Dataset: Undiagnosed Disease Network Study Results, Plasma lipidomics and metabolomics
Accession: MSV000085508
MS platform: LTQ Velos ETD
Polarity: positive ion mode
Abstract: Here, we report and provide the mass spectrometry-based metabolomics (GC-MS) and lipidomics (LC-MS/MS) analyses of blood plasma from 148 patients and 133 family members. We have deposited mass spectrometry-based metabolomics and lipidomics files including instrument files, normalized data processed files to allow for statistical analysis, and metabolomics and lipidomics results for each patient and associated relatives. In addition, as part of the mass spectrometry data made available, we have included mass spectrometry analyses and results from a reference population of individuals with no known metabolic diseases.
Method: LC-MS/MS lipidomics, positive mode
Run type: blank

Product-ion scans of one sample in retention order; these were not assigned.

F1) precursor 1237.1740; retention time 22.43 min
Ion m/z: 1027.098, 1100.980, 1115.184, 1131.141, 1189.062, 1203.159, 1204.450, 1205.260, 1220.386, 1221.224
abundance: 6, 33, 21, 14, 100, 27, 6, 21, 15, 56

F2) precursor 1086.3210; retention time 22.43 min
Ion m/z: 355.161, 356.084, 429.190, 430.142, 503.169, 504.141, 1037.192, 1038.264, 1052.433, 1071.224
abundance: 27, 23, 24, 31, 27, 19, 25, 100, 21, 18

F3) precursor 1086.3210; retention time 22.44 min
Ion m/z: 281.040, 355.033, 429.076, 503.047, 577.042, 982.179, 1036.247, 1037.265, 1051.381, 1070.132
abundance: 19, 64, 44, 45, 20, 17, 19, 100, 27, 23

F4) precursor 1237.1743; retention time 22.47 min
Ion m/z: 1026.247, 1099.310, 1100.207, 1114.308, 1188.149, 1202.250, 1203.398, 1204.364, 1220.112, 1220.729
abundance: 10, 7, 36, 20, 100, 40, 6, 17, 83, 6

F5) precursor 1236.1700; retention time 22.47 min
Ion m/z: 1025.227, 1099.148, 1113.187, 1129.111, 1187.171, 1201.220, 1203.146, 1218.697, 1219.318, 1236.184
abundance: 9, 48, 27, 16, 100, 38, 34, 25, 64, 3

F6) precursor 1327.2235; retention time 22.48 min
Ion m/z: 1115.217, 1131.065, 1189.066, 1203.201, 1205.241, 1219.846, 1221.149, 1263.347, 1277.134, 1293.045
abundance: 14, 10, 53, 19, 18, 11, 33, 10, 100, 80

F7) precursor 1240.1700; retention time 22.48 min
Ion m/z: 1102.235, 1103.092, 1116.528, 1117.212, 1190.530, 1191.160, 1205.060, 1207.181, 1222.001, 1223.095
abundance: 9, 34, 9, 19, 19, 100, 43, 34, 8, 76

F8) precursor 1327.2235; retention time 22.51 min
Ion m/z: 1100.096, 1188.195, 1202.269, 1204.199, 1219.082, 1220.103, 1267.105, 1276.218, 1291.541, 1292.322
abundance: 27, 68, 36, 31, 27, 60, 13, 100, 38, 61

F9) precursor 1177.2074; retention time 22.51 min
Ion m/z: 967.123, 1040.091, 1041.173, 1055.382, 1129.128, 1143.105, 1144.475, 1145.202, 1160.095, 1161.227
abundance: 5, 3, 20, 7, 33, 100, 4, 15, 7, 28

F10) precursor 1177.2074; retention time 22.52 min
Ion m/z: 952.038, 1039.502, 1040.149, 1054.181, 1089.129, 1128.204, 1140.961, 1142.232, 1144.271, 1160.009
abundance: 11, 5, 20, 12, 7, 52, 5, 100, 15, 31

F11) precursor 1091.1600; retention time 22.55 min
Ion m/z: 969.242, 970.237, 1057.424, 1058.272, 1073.310, 1074.250, 1075.160
abundance: 2, 7, 10, 76, 15, 100, 3

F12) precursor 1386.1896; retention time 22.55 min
Ion m/z: 1190.294, 1248.210, 1262.163, 1263.616, 1264.304, 1279.542, 1280.323, 1336.221, 1351.081, 1352.191
abundance: 13, 49, 15, 14, 14, 15, 25, 100, 14, 46

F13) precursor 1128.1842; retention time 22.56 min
Ion m/z: 833.015, 907.293, 967.176, 999.769, 1040.692, 1041.314, 1069.441, 1111.010, 1112.062, 1113.227
abundance: 9, 13, 26, 9, 29, 100, 8, 20, 28, 11

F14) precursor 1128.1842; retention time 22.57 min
Ion m/z: 281.069, 965.492, 966.215, 996.926, 1039.251, 1040.162, 1067.968, 1068.888, 1109.873, 1111.016
abundance: 9, 13, 35, 8, 15, 100, 13, 8, 22, 19

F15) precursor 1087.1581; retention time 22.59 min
Ion m/z: 967.166, 1054.342, 1055.166, 1070.162, 1071.180, 1072.442
abundance: 7, 12, 74, 9, 100, 2

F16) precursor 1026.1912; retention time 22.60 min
Ion m/z: 149.045, 221.085, 460.950, 534.969, 535.969, 594.936, 595.936, 655.901, 728.922, 729.921
abundance: 99, 47, 29, 25, 28, 26, 33, 27, 45, 100

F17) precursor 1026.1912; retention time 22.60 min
Ion m/z: 905.087, 906.113, 992.871, 994.120, 1010.100
abundance: 2, 14, 2, 100, 21

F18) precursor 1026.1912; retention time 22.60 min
Ion m/z: 149.045, 221.084, 400.985, 460.951, 534.970, 594.938, 654.904, 728.923, 742.977, 849.858
abundance: 74, 46, 26, 38, 35, 50, 28, 100, 24, 21

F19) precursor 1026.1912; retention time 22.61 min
Ion m/z: 905.117, 993.112, 993.917, 1009.108
abundance: 17, 100, 2, 20

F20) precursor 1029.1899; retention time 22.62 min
Ion m/z: 149.044, 221.084, 595.939, 596.933, 597.934, 657.899, 729.917, 730.921, 731.918, 745.972
abundance: 100, 54, 24, 31, 38, 23, 24, 58, 99, 29

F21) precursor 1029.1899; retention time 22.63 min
Ion m/z: 907.151, 908.110, 996.063, 996.754, 1012.032
abundance: 3, 14, 100, 3, 25

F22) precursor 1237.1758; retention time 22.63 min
Ion m/z: 971.877, 1101.237, 1114.451, 1115.303, 1131.321, 1134.866, 1189.295, 1203.691, 1205.304, 1221.102
abundance: 21, 34, 14, 30, 19, 14, 78, 31, 100, 88

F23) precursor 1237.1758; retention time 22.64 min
Ion m/z: 821.250, 1099.046, 1100.151, 1114.182, 1130.165, 1188.084, 1202.120, 1204.242, 1218.911, 1220.313
abundance: 16, 24, 100, 33, 30, 98, 19, 97, 14, 60

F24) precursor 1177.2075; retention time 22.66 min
Ion m/z: 967.208, 1040.276, 1041.216, 1055.453, 1128.686, 1129.316, 1142.176, 1143.260, 1145.184, 1161.199
abundance: 8, 5, 32, 8, 11, 52, 7, 100, 22, 57

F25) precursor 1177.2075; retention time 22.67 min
Ion m/z: 952.165, 1039.269, 1040.226, 1054.267, 1128.123, 1141.000, 1142.201, 1144.226, 1158.859, 1160.209
abundance: 5, 5, 23, 8, 58, 5, 100, 19, 7, 48

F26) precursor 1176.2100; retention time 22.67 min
Ion m/z: 951.120, 965.177, 1039.079, 1053.127, 1069.233, 1127.113, 1141.181, 1143.201, 1157.728, 1159.147
abundance: 4, 8, 37, 11, 3, 61, 100, 13, 3, 56

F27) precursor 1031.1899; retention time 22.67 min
Ion m/z: 149.045, 151.041, 221.084, 536.967, 597.933, 598.933, 730.924, 731.919, 732.919, 733.919
abundance: 100, 30, 33, 22, 29, 21, 23, 50, 59, 74

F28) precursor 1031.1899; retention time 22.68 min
Ion m/z: 909.165, 910.126, 996.887, 998.152, 1013.664, 1014.279
abundance: 5, 13, 2, 100, 8, 19

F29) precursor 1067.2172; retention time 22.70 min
Ion m/z: 891.315, 905.266, 979.348, 1007.220, 1009.565, 1020.775, 1023.694, 1032.010, 1049.134, 1050.163
abundance: 24, 50, 100, 30, 28, 22, 25, 45, 50, 38

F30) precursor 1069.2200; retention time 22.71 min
Ion m/z: 525.606, 685.479, 835.857, 965.106, 981.054, 995.262, 1009.069, 1051.101, 1052.471, 1053.161
abundance: 9, 9, 8, 37, 23, 11, 17, 26, 25, 100

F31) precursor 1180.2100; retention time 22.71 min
Ion m/z: 969.217, 1042.066, 1043.110, 1130.122, 1131.121, 1144.145, 1145.140, 1147.173, 1162.693, 1163.369
abundance: 14, 13, 61, 12, 83, 11, 100, 19, 26, 31

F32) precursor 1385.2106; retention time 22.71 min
Ion m/z: 1189.156, 1247.203, 1261.242, 1262.471, 1263.364, 1277.940, 1279.262, 1335.196, 1350.368, 1351.310
abundance: 8, 37, 34, 42, 100, 11, 92, 41, 15, 16

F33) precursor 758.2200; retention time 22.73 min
Ion m/z: 149.045, 221.084, 225.043, 281.051, 299.061, 341.018, 344.976, 355.070, 359.028, 415.036
abundance: 69, 52, 33, 100, 87, 70, 20, 52, 66, 65

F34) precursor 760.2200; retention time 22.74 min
Ion m/z: 149.045, 221.084, 281.051, 283.048, 299.061, 341.018, 343.015, 359.028, 415.036, 417.035
abundance: 99, 64, 100, 44, 88, 55, 43, 52, 40, 52

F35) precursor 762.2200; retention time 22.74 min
Ion m/z: 149.045, 221.084, 281.050, 283.048, 299.061, 300.062, 301.058, 343.015, 361.025, 417.034
abundance: 100, 53, 71, 88, 65, 51, 81, 66, 64, 53

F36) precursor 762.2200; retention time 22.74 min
Ion m/z: 281.062, 282.100, 283.050, 431.119, 432.099, 433.076, 504.126, 505.127, 506.115, 507.114
abundance: 61, 51, 84, 63, 37, 30, 35, 100, 77, 87

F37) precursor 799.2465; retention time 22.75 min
Ion m/z: 311.338, 669.388, 711.531, 713.303, 714.602, 763.723, 780.871, 781.743, 782.766, 789.849
abundance: 29, 24, 32, 35, 23, 100, 52, 73, 37, 38

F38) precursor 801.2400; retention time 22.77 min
Ion m/z: 184.224, 381.321, 402.434, 554.626, 589.451, 611.436, 671.218, 719.723, 741.631, 782.937
abundance: 44, 62, 42, 53, 42, 43, 100, 52, 95, 57

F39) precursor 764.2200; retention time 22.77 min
Ion m/z: 149.045, 151.041, 283.048, 284.049, 301.058, 343.014, 345.012, 361.026, 363.022, 419.033
abundance: 100, 60, 80, 41, 83, 47, 47, 49, 44, 52

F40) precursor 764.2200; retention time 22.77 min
Ion m/z: 282.100, 283.058, 284.071, 285.085, 431.155, 433.121, 506.180, 507.173, 508.165, 509.134
abundance: 34, 72, 39, 41, 30, 52, 43, 100, 57, 61

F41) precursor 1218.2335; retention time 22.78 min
Ion m/z: 720.586, 801.731, 1054.132, 1055.068, 1088.984, 1130.903, 1134.052, 1160.131, 1192.318, 1196.392
abundance: 45, 47, 49, 67, 84, 53, 84, 58, 100, 48

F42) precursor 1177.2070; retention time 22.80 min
Ion m/z: 953.066, 967.192, 1040.948, 1055.201, 1071.318, 1129.030, 1143.149, 1144.673, 1145.404, 1161.313
abundance: 5, 12, 55, 7, 7, 61, 100, 6, 5, 9

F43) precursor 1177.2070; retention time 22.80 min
Ion m/z: 966.170, 1040.269, 1054.337, 1070.313, 1127.696, 1128.318, 1141.572, 1142.296, 1144.251, 1160.267
abundance: 10, 35, 9, 10, 10, 45, 18, 100, 12, 11

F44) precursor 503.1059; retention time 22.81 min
Ion m/z: 147.066, 149.045, 221.084, 281.051, 299.061, 326.966, 341.018, 344.976, 359.028, 415.036
abundance: 17, 100, 24, 73, 61, 22, 16, 42, 15, 29

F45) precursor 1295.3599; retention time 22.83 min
Ion m/z: 355.059, 356.059, 357.160, 429.194, 430.206, 431.216, 503.186, 504.139, 1259.981, 1261.226
abundance: 19, 8, 7, 19, 12, 11, 8, 17, 26, 100

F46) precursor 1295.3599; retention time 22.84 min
Ion m/z: 355.117, 356.053, 371.204, 429.128, 430.144, 503.199, 504.191, 1258.533, 1259.708, 1260.448
abundance: 41, 13, 17, 49, 17, 31, 25, 14, 69, 100

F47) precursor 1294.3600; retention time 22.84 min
Ion m/z: 340.926, 355.139, 429.169, 503.194, 577.224, 1243.391, 1256.956, 1257.882, 1258.751, 1259.433
abundance: 9, 46, 43, 35, 15, 10, 9, 20, 16, 100

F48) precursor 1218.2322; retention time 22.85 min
Ion m/z: 347.141, 483.344, 792.686, 853.710, 1018.242, 1078.183, 1128.346, 1158.180, 1179.107, 1200.147
abundance: 51, 64, 45, 47, 40, 44, 45, 100, 56, 62

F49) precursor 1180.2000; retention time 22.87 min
Ion m/z: 968.207, 1043.203, 1057.261, 1073.278, 1131.228, 1145.154, 1146.146, 1147.256, 1162.454, 1163.297
abundance: 9, 36, 15, 23, 60, 100, 9, 26, 12, 47

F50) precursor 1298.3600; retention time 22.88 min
Ion m/z: 281.132, 355.129, 356.008, 429.355, 430.122, 431.237, 726.354, 1262.800, 1263.516, 1279.419
abundance: 12, 22, 15, 39, 15, 40, 10, 78, 100, 17

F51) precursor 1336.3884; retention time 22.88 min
Ion m/z: 535.230, 569.596, 978.901, 1023.180, 1168.945, 1205.100, 1249.251, 1283.828, 1319.457, 1320.061
abundance: 8, 10, 10, 14, 12, 12, 100, 11, 14, 13

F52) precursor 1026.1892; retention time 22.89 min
Ion m/z: 831.152, 905.208, 992.178, 993.255, 1007.686, 1009.199, 1009.950
abundance: 4, 23, 6, 90, 5, 100, 3

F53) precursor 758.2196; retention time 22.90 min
Ion m/z: 149.045, 221.084, 225.043, 281.051, 299.061, 341.017, 355.069, 359.028, 415.036, 429.088
abundance: 69, 50, 35, 100, 92, 68, 50, 66, 64, 20

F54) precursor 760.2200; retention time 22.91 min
Ion m/z: 149.045, 221.084, 281.050, 299.061, 301.058, 341.017, 343.015, 359.028, 361.026, 417.035
abundance: 97, 61, 100, 89, 49, 58, 44, 49, 48, 54

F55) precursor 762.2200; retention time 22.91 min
Ion m/z: 281.062, 282.122, 282.990, 431.105, 432.134, 433.144, 504.215, 505.161, 506.172, 507.096
abundance: 59, 56, 78, 63, 33, 43, 30, 83, 56, 100

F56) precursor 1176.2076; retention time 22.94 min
Ion m/z: 966.121, 1040.214, 1054.324, 1070.161, 1128.100, 1142.263, 1143.673, 1144.365, 1159.526, 1160.234
abundance: 8, 15, 10, 17, 46, 65, 10, 15, 25, 100

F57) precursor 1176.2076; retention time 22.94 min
Ion m/z: 951.154, 965.141, 1039.207, 1069.158, 1088.089, 1127.175, 1141.152, 1143.267, 1158.532, 1159.201
abundance: 6, 8, 30, 23, 8, 69, 67, 28, 24, 100

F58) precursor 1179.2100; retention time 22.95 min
Ion m/z: 954.238, 967.132, 1042.257, 1129.300, 1130.367, 1144.376, 1145.396, 1146.313, 1161.599, 1162.365
abundance: 8, 7, 27, 9, 42, 39, 11, 18, 30, 100

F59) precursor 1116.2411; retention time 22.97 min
Ion m/z: 980.214, 993.494, 994.240, 1009.426, 1010.204, 1068.312, 1082.293, 1084.201, 1099.441, 1100.266
abundance: 16, 31, 88, 29, 100, 45, 31, 30, 21, 67

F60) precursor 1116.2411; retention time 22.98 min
Ion m/z: 905.161, 979.140, 992.088, 993.197, 1009.178, 1067.229, 1081.220, 1083.237, 1097.956, 1099.282
abundance: 12, 19, 6, 91, 100, 43, 17, 19, 8, 59

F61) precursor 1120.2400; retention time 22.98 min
Ion m/z: 995.151, 997.275, 1011.397, 1012.652, 1013.343, 1071.215, 1085.262, 1087.437, 1102.468, 1103.391
abundance: 16, 100, 23, 45, 91, 58, 30, 19, 34, 80

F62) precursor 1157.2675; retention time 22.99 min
Ion m/z: 926.211, 987.804, 998.702, 1029.182, 1053.324, 1070.369, 1093.600, 1096.081, 1123.041, 1141.311
abundance: 85, 72, 70, 86, 100, 78, 65, 99, 60, 53

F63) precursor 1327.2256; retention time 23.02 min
Ion m/z: 1100.964, 1115.191, 1131.275, 1188.898, 1203.281, 1205.306, 1221.407, 1277.126, 1292.738, 1293.439
abundance: 34, 38, 20, 74, 39, 55, 87, 100, 49, 85

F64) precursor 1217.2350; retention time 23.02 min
Ion m/z: 552.246, 627.668, 1030.809, 1056.289, 1086.183, 1104.184, 1130.191, 1156.095, 1201.454, 1209.483
abundance: 68, 37, 43, 47, 37, 37, 100, 42, 42, 80

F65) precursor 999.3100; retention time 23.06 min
Ion m/z: 355.113, 356.133, 371.206, 372.152, 373.132, 430.126, 445.178, 446.226, 447.202, 448.223
abundance: 48, 44, 100, 63, 52, 35, 51, 60, 59, 39

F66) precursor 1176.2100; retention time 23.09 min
Ion m/z: 355.015, 791.004, 1069.262, 1070.128, 1087.355, 1088.164, 1108.114, 1127.109, 1134.750, 1158.978
abundance: 30, 23, 49, 25, 40, 27, 25, 30, 27, 100

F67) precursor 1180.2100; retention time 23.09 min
Ion m/z: 533.434, 559.616, 726.788, 968.785, 1021.487, 1073.420, 1130.305, 1131.151, 1136.150, 1143.807
abundance: 74, 78, 47, 44, 36, 47, 53, 52, 100, 53

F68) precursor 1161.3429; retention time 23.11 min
Ion m/z: 355.217, 429.241, 484.942, 707.708, 1074.067, 1102.775, 1112.253, 1113.322, 1127.478, 1144.346
abundance: 16, 37, 14, 16, 40, 33, 13, 100, 26, 17

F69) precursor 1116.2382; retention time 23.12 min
Ion m/z: 355.137, 980.322, 994.306, 1010.283, 1067.666, 1068.302, 1082.216, 1084.260, 1099.402, 1100.302
abundance: 5, 19, 17, 6, 10, 40, 100, 19, 8, 41

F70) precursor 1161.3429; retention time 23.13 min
Ion m/z: 341.079, 503.274, 675.445, 889.529, 976.300, 1073.042, 1101.217, 1112.377, 1126.610, 1143.735
abundance: 24, 25, 27, 34, 29, 43, 36, 100, 31, 29

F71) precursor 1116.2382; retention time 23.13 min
Ion m/z: 355.138, 979.226, 993.231, 1009.246, 1066.740, 1067.354, 1081.248, 1083.294, 1098.519, 1099.352
abundance: 8, 22, 20, 14, 10, 48, 100, 22, 11, 40

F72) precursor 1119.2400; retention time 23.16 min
Ion m/z: 982.224, 996.315, 1011.445, 1012.340, 1070.223, 1084.292, 1085.770, 1086.456, 1101.082, 1102.256
abundance: 18, 18, 8, 29, 57, 100, 9, 19, 10, 57

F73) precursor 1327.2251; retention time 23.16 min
Ion m/z: 1115.093, 1189.102, 1203.297, 1205.191, 1219.699, 1221.213, 1276.475, 1277.281, 1291.698, 1293.178
abundance: 14, 36, 13, 28, 9, 17, 23, 58, 7, 100

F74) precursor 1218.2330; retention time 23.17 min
Ion m/z: 801.606, 867.998, 998.229, 1131.293, 1159.684, 1173.551, 1183.305, 1189.182, 1201.043, 1201.978
abundance: 46, 39, 47, 100, 59, 51, 41, 61, 47, 96

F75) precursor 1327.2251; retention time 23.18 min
Ion m/z: 1187.815, 1188.417, 1202.330, 1204.360, 1220.367, 1275.703, 1276.352, 1291.100, 1292.320, 1309.998
abundance: 18, 30, 13, 33, 30, 25, 100, 12, 98, 12

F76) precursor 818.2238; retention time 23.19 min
Ion m/z: 149.045, 221.084, 225.043, 281.051, 285.009, 299.061, 341.018, 355.070, 359.028, 415.036
abundance: 31, 42, 17, 41, 23, 38, 23, 100, 22, 23

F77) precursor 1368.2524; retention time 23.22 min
Ion m/z: 879.207, 1167.694, 1176.616, 1279.441, 1281.212, 1283.829, 1295.215, 1327.417, 1350.855, 1352.404
abundance: 41, 54, 36, 38, 39, 46, 48, 61, 80, 100

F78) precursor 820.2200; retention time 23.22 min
Ion m/z: 149.045, 221.084, 225.043, 281.050, 285.009, 299.061, 355.069, 356.070, 357.067, 359.028
abundance: 52, 54, 24, 49, 27, 44, 100, 49, 68, 22

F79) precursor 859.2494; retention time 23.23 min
Ion m/z: 100.922, 235.950, 278.883, 353.860, 739.177, 781.568, 850.841
abundance: 33, 37, 42, 39, 39, 100, 38

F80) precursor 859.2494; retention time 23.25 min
Ion m/z: 771.068, 771.715, 781.709, 785.183, 799.004, 799.665, 801.682, 823.657, 840.932, 841.802
abundance: 36, 30, 30, 29, 69, 100, 24, 28, 97, 75

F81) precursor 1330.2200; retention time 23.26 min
Ion m/z: 1189.266, 1191.295, 1206.186, 1207.382, 1222.996, 1278.709, 1279.317, 1294.552, 1295.230, 1330.234
abundance: 15, 52, 17, 34, 52, 51, 100, 39, 84, 60

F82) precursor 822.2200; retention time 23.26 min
Ion m/z: 149.045, 221.084, 281.051, 283.048, 299.061, 301.058, 355.069, 356.071, 357.067, 358.067
abundance: 51, 64, 42, 37, 36, 35, 64, 51, 100, 40

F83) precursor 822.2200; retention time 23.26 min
Ion m/z: 281.109, 283.062, 355.084, 356.089, 357.064, 358.082, 359.061, 431.140, 505.085, 507.221
abundance: 13, 21, 49, 51, 100, 38, 31, 15, 15, 14

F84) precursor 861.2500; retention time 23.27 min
Ion m/z: 675.354, 729.611, 731.493, 773.148, 800.798, 801.596, 803.436, 842.791, 843.790, 844.930
abundance: 24, 20, 23, 22, 32, 56, 20, 36, 100, 41

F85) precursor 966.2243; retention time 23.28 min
Ion m/z: 149.045, 221.084, 225.043, 239.094, 281.051, 400.984, 460.951, 534.970, 594.936, 668.955
abundance: 88, 65, 27, 25, 19, 19, 32, 51, 61, 100

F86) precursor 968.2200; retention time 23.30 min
Ion m/z: 149.045, 221.084, 225.042, 239.095, 536.967, 594.936, 596.934, 668.954, 669.954, 670.953
abundance: 100, 72, 28, 28, 32, 23, 54, 27, 37, 99

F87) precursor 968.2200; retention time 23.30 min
Ion m/z: 846.352, 847.169, 934.286, 935.216, 949.595, 950.443, 951.260
abundance: 2, 9, 20, 100, 2, 15, 72

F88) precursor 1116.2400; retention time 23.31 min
Ion m/z: 920.083, 980.133, 993.320, 994.161, 1010.052, 1068.224, 1081.583, 1082.272, 1099.829, 1100.534
abundance: 8, 7, 9, 36, 100, 12, 6, 13, 9, 6

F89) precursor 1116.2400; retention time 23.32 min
Ion m/z: 355.182, 905.181, 919.205, 979.157, 993.229, 1009.201, 1067.154, 1081.235, 1083.335, 1099.199
abundance: 10, 10, 10, 19, 44, 100, 27, 30, 10, 22

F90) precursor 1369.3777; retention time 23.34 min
Ion m/z: 341.010, 355.066, 356.075, 429.001, 430.123, 503.199, 1332.928, 1333.901, 1334.846, 1335.528
abundance: 22, 20, 15, 35, 15, 27, 22, 16, 100, 71

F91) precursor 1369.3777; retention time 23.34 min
Ion m/z: 341.000, 342.192, 355.052, 356.158, 429.154, 430.140, 503.218, 504.165, 1333.383, 1334.442
abundance: 22, 9, 45, 12, 30, 30, 26, 15, 51, 100

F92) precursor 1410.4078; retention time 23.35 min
Ion m/z: 481.259, 1010.272, 1096.729, 1153.895, 1249.109, 1322.956, 1348.232, 1376.089, 1392.796, 1395.315
abundance: 100, 47, 67, 55, 54, 55, 80, 49, 52, 46

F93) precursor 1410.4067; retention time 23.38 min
Ion m/z: 520.531, 966.499, 1023.949, 1081.040, 1159.705, 1234.165, 1248.309, 1372.682, 1391.712, 1393.556
abundance: 56, 89, 67, 72, 65, 70, 86, 100, 59, 68

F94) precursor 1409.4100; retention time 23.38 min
Ion m/z: 325.328, 1063.129, 1164.210, 1226.015, 1247.208, 1252.903, 1278.085, 1311.992, 1391.796, 1392.617
abundance: 33, 45, 33, 55, 31, 30, 100, 34, 57, 49

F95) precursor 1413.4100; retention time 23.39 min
Ion m/z: 614.775, 745.544, 1191.378, 1301.644, 1324.922, 1326.035, 1368.818, 1383.106, 1395.203, 1397.676
abundance: 21, 22, 23, 21, 100, 27, 27, 25, 54, 27

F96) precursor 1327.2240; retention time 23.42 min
Ion m/z: 1115.268, 1189.167, 1203.296, 1205.265, 1220.676, 1221.333, 1276.560, 1277.223, 1292.018, 1293.143
abundance: 10, 25, 13, 17, 7, 15, 23, 100, 6, 68

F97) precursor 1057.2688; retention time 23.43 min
Ion m/z: 355.168, 356.187, 357.239, 429.203, 445.211, 934.419, 935.314, 949.652, 951.157, 1040.866
abundance: 19, 12, 10, 14, 12, 21, 57, 8, 100, 19

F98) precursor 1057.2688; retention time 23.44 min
Ion m/z: 355.052, 371.102, 429.184, 430.101, 445.193, 933.461, 934.280, 949.587, 950.402, 1040.116
abundance: 33, 17, 17, 17, 20, 33, 85, 26, 100, 31

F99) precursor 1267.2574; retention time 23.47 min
Ion m/z: 907.760, 1053.316, 1055.356, 1071.213, 1129.181, 1143.214, 1145.301, 1161.136, 1217.159, 1233.249
abundance: 8, 8, 11, 9, 15, 11, 9, 9, 100, 100

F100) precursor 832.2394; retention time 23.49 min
Ion m/z: 149.045, 221.084, 239.094, 281.050, 285.009, 299.060, 341.017, 355.069, 359.026, 415.035
abundance: 24, 38, 15, 44, 24, 28, 23, 100, 25, 22
